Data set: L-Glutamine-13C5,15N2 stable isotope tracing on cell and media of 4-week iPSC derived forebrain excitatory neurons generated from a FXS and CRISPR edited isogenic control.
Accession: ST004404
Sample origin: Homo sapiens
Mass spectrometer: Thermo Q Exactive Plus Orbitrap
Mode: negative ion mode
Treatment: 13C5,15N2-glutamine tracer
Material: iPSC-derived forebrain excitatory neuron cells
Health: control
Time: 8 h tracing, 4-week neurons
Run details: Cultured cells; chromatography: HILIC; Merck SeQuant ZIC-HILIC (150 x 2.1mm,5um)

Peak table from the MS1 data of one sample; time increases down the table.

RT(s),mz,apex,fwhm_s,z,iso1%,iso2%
496,525.156,2.3e5,13,1,23,-
496,223.101,1.9e5,13,-,-,-
496,376.102,1.7e5,13,-,-,-
496,195.067,1.4e5,24,-,-,-
496,266.100,1.3e5,13,-,-,-
496,253.121,1.3e5,9,-,-,-
496,470.133,1.3e5,13,-,-,-
496,238.084,1.3e5,6,-,-,-
496,131.060,1.1e5,9,-,-,-
496,287.127,1.0e5,4,-,-,-
496,266.069,9.9e4,11,-,-,-
496,265.121,9.1e4,6,-,-,-
496,555.167,4.4e5,10,1,22,6
496,616.214,1.0e5,11,-,-,-
497,266.077,1.6e5,13,-,-,-
499,293.099,7.7e5,10,1,5,14
499,117.020,4.8e5,4,-,-,-
499,136.014,1.7e5,9,-,-,-
499,178.073,1.7e5,21,-,-,-
499,176.065,1.6e5,11,-,-,-
499,132.042,1.3e5,10,-,-,-
499,92.013,1.3e5,23,-,-,-
499,276.101,1.2e5,6,-,-,-
499,168.077,1.1e5,19,-,-,-
499,578.195,5.0e5,13,1,21,-
500,135.030,3.6e5,9,-,-,-
500,115.014,3.1e5,19,-,-,-
500,76.987,1.9e5,16,-,-,-
500,141.066,1.8e5,80,-,-,-
500,126.019,1.7e5,23,-,-,-
500,173.056,1.5e5,13,-,-,-
500,106.044,1.5e5,14,-,-,-
500,361.008,1.4e5,20,1,8,-
500,187.081,1.3e5,19,-,-,-
500,170.072,1.3e5,7,-,-,-
500,165.066,1.1e5,7,-,-,-
500,294.096,3.0e5,13,1,12,-
502,288.070,1.1e5,13,-,-,-
502,136.039,9.6e4,19,-,-,-
502,349.117,9.5e4,11,-,-,-
503,121.029,4.1e5,19,-,-,-
503,103.002,2.6e5,19,-,-,-
503,404.105,2.5e5,56,-,-,-
503,326.038,2.1e5,15,-,-,-
504,214.047,8.9e4,9,-,-,-
505,496.179,2.2e5,43,-,-,-
506,329.125,1.9e5,11,-,-,-
506,280.050,1.1e5,21,-,-,-
506,189.089,1.1e5,17,-,-,-
506,73.016,1.1e5,10,-,-,-
507,117.020,4.3e5,10,-,-,-
507,182.056,1.6e5,10,-,-,-
507,258.059,1.4e5,7,-,-,-
507,119.035,1.3e5,6,-,-,-
507,127.014,9.5e4,7,-,-,-
509,135.030,2.3e5,11,-,-,-
509,110.071,1.7e5,47,-,-,-
509,139.014,8.7e4,7,-,-,-
510,302.038,3.8e5,13,1,5,6
510,286.061,2.2e5,13,-,-,-
510,208.062,1.1e5,9,-,-,-
510,279.098,2.8e5,14,-,-,-
512,170.996,2.0e5,104,-,-,-
512,119.043,1.6e5,66,-,-,-
512,217.029,9.2e4,14,-,-,-
513,160.081,1.7e5,32,-,-,-
513,363.103,1.1e5,10,-,-,-
515,105.031,3.3e5,13,-,-,-
515,72.008,2.7e5,23,-,-,-
515,292.085,1.2e5,9,-,-,-
515,106.068,1.1e5,7,-,-,-
515,247.130,9.8e4,7,-,-,-
515,328.105,9.4e4,9,-,-,-
515,278.001,5.5e5,13,-,-,-
515,446.152,4.3e5,12,1,16,4
516,281.087,3.4e5,13,-,-,-
516,124.014,1.1e5,11,-,-,-
516,253.042,1.0e5,7,-,-,-
516,231.981,1.0e5,6,-,-,-
516,123.044,1.0e5,10,-,-,-
516,297.022,9.1e4,10,-,-,-
517,117.020,5.3e5,9,-,-,-
517,135.030,3.2e5,6,-,-,-
517,144.027,1.6e5,14,-,-,-
517,126.018,1.4e5,6,-,-,-
517,214.048,1.3e5,12,-,-,-
517,73.016,1.3e5,12,-,-,-
517,127.014,1.1e5,10,-,-,-
517,260.079,1.0e5,4,-,-,-
517,199.098,9.9e4,6,-,-,-
517,139.014,9.6e4,6,-,-,-
517,140.034,9.3e4,23,-,-,-
517,195.088,9.2e4,7,-,-,-
517,93.027,9.1e4,6,-,-,-
517,298.106,8.8e4,4,-,-,-
519,144.014,1.1e5,13,-,-,-
519,215.010,1.1e5,6,-,-,-
520,267.012,1.3e5,10,-,-,-
520,185.154,1.2e5,49,-,-,-
520,213.186,9.1e4,12,-,-,-
